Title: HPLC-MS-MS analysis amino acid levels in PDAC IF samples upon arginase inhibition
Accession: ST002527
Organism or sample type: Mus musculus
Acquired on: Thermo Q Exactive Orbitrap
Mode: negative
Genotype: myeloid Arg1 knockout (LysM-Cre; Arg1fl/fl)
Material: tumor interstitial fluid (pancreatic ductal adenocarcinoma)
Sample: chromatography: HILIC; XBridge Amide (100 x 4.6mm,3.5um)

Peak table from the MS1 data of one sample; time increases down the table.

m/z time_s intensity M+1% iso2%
209.3031 397 4.4e4 - -
139.0513 397 3.5e4 - -
156.0052 397 3.1e4 - -
190.0544 398 4.7e5 16 -
227.0076 398 3.3e5 - -
382.0814 398 1.3e5 - -
345.0941 398 1.1e5 - -
156.9841 398 6.9e4 - -
227.0355 398 6.1e4 - -
341.0631 398 5.9e4 - -
368.9634 398 5.3e4 - -
221.0301 398 3.8e4 - -
209.0202 398 3.7e4 - -
193.0716 398 3.7e4 - -
228.8993 398 3.6e4 - -
364.0525 400 4.7e5 15 -
83.0142 400 4.3e5 - -
383.0471 400 4.0e5 17 -
227.0058 400 2.7e5 - -
137.1045 400 2.5e5 - -
223.0202 400 1.8e5 - -
382.0631 400 1.7e5 - -
250.0567 400 1.3e5 - -
122.0855 400 1.2e5 - -
181.0120 400 1.1e5 - -
226.9036 400 1.1e5 - -
141.0110 400 9.4e4 - -
127.0037 400 9.3e4 - -
158.1187 400 9.3e4 - -
364.0701 400 9.1e4 - -
237.9936 400 8.9e4 - -
229.0051 400 7.4e4 - -
94.0298 400 6.5e4 - -
172.9415 400 6.3e4 - -
352.9897 400 4.8e4 - -
162.0410 400 4.2e4 - -
112.0040 400 4.1e4 - -
109.0408 400 3.8e4 - -
156.9373 400 3.1e4 - -
210.9657 400 3.0e4 - -
89.0439 400 3.0e4 - -
98.9820 400 2.6e4 - -
99.0198 400 2.4e4 - -
102.0196 401 5.3e5 - -
196.9859 401 2.6e5 - -
235.9967 401 2.4e5 - -
181.0507 401 2.2e5 12 -
251.0409 401 1.9e5 - -
270.9860 401 1.9e5 - -
130.0147 401 1.5e5 - -
255.0121 401 1.3e5 - -
204.1006 401 1.2e5 - -
118.0146 401 8.3e4 - -
359.0735 401 8.3e4 - -
158.9951 401 8.1e4 - -
235.0341 401 7.2e4 - -
86.0332 401 7.2e4 - -
355.0674 401 6.9e4 - -
381.0790 401 5.3e4 - -
68.9982 401 4.8e4 - -
228.0159 401 4.6e4 - -
61.0202 401 4.3e4 - -
259.0458 401 4.3e4 - -
225.4090 401 4.1e4 - -
288.0125 401 4.0e4 - -
228.5997 401 4.0e4 - -
288.9966 401 3.8e4 - -
206.0672 401 3.4e4 - -
146.0177 401 3.3e4 - -
148.0438 401 3.2e4 - -
211.0226 401 3.1e4 - -
228.0180 401 3.1e4 - -
230.9674 401 2.9e4 - -
207.0874 401 2.7e4 - -
175.0249 403 4.4e5 - -
238.9937 403 1.3e5 - -
226.9813 403 1.1e5 - -
373.0780 403 7.7e4 - -
156.9855 403 6.9e4 - -
234.9757 403 6.6e4 - -
292.0312 403 6.1e4 - -
305.0126 403 4.8e4 - -
173.0455 403 4.2e4 - -
201.1131 404 1.4e5 - -
207.0510 404 1.1e5 - -
130.0590 404 8.2e4 - -
116.9345 404 7.9e4 - -
140.9714 404 3.7e4 - -
121.0396 404 3.6e4 - -
264.0438 404 3.4e4 - -
320.9973 404 3.3e4 - -
254.0153 405 7.1e5 7 -
151.0613 405 5.7e5 7 -
267.1084 405 2.2e5 - -
245.0124 405 1.3e5 - -
169.8776 405 1.3e5 - -
113.0357 405 1.3e5 - -
253.0312 405 1.0e5 - -
217.0029 405 8.8e4 - -
94.9807 405 7.1e4 - -
127.8974 405 5.9e4 - -
60.0199 405 5.7e4 - -
368.0658 405 5.6e4 - -
350.0555 405 5.1e4 - -
237.0080 405 4.9e4 - -
273.0074 405 4.2e4 - -
245.0300 405 4.2e4 - -
359.0308 405 3.7e4 - -
148.0615 405 3.7e4 - -
157.0136 405 3.5e4 - -
271.2277 405 2.5e4 - -
233.1546 405 2.4e4 - -
134.0473 407 4.4e5 - -
167.8776 407 1.7e5 - -
127.0013 407 1.6e5 - -
321.1475 407 1.5e5 - -
195.0873 407 1.2e5 - -
138.0561 407 9.0e4 - -
266.0893 407 7.5e4 - -
202.0722 407 7.5e4 - -
329.0630 407 7.4e4 - -
156.0014 407 7.2e4 - -
238.0487 407 7.1e4 - -
171.0276 407 4.0e4 - -
180.0416 407 2.8e4 - -
125.0434 407 2.5e4 - -
247.1090 407 2.4e4 - -
241.2173 407 2.2e4 - -
326.1108 408 4.9e5 - -
302.0663 408 2.5e5 - -
311.0523 408 1.4e5 - -
201.0257 408 1.0e5 - -
151.0402 408 8.0e4 - -
340.0347 408 7.5e4 - -
93.0457 408 5.4e4 - -
243.1601 408 4.6e4 - -
154.0577 408 4.4e4 - -
332.0987 408 3.6e4 - -
320.0446 408 3.3e4 - -
350.1093 408 3.1e4 - -
180.0377 408 3.1e4 - -
217.0342 410 4.3e5 - -
295.0672 410 4.0e5 - -
233.0082 410 4.0e5 - -
177.0405 410 3.0e5 9 -
309.0256 410 2.9e5 - -
303.0834 410 2.2e5 - -
293.0515 410 1.5e5 - -
120.9965 410 1.3e5 - -
141.0113 410 9.8e4 - -
309.0475 410 9.5e4 - -
168.0137 410 9.0e4 - -
210.9611 410 8.0e4 - -
315.0114 410 7.9e4 - -
146.0281 410 7.0e4 - -
304.0631 410 6.6e4 - -
391.0293 410 5.5e4 - -
358.0452 410 5.4e4 - -
101.0607 410 5.3e4 - -
195.0524 410 5.2e4 - -
116.9286 410 3.8e4 - -
173.0819 410 3.3e4 - -
277.0565 411 2.7e5 - -
192.9899 411 2.7e5 - -
208.9642 411 2.5e5 - -
196.0285 411 2.2e5 - -
147.0663 411 1.1e5 - -
141.0228 411 1.0e5 - -
141.0222 411 8.8e4 - -
194.9868 411 8.1e4 - -
290.9668 411 6.0e4 - -
306.0579 411 5.7e4 - -
61.0204 411 5.0e4 - -
306.9407 411 4.3e4 - -
235.0062 411 3.6e4 - -
185.1184 411 3.1e4 - -
188.1291 411 3.0e4 - -
186.1136 412 2.2e5 - -
143.0211 412 1.0e5 - -
190.0509 412 8.6e4 - -
125.9913 412 2.1e4 - -
92.9280 414 7.4e5 - -
144.0666 414 6.5e5 5 -
96.9696 414 5.9e5 - -
135.8948 414 4.0e5 - -
165.0194 414 3.2e5 - -
176.0387 414 2.7e5 - -
302.8992 414 2.4e5 - -
98.9667 414 2.0e5 - -
195.8109 414 2.0e5 - -
320.8703 414 1.7e5 - -
132.9003 414 1.6e5 - -
266.9222 414 1.1e5 - -
137.8918 414 1.0e5 - -
192.0336 414 1.0e5 - -
284.8937 414 9.6e4 - -
282.8961 414 9.2e4 - -
268.9192 414 9.0e4 - -
153.8685 414 8.5e4 - -
208.9999 414 8.0e4 - -
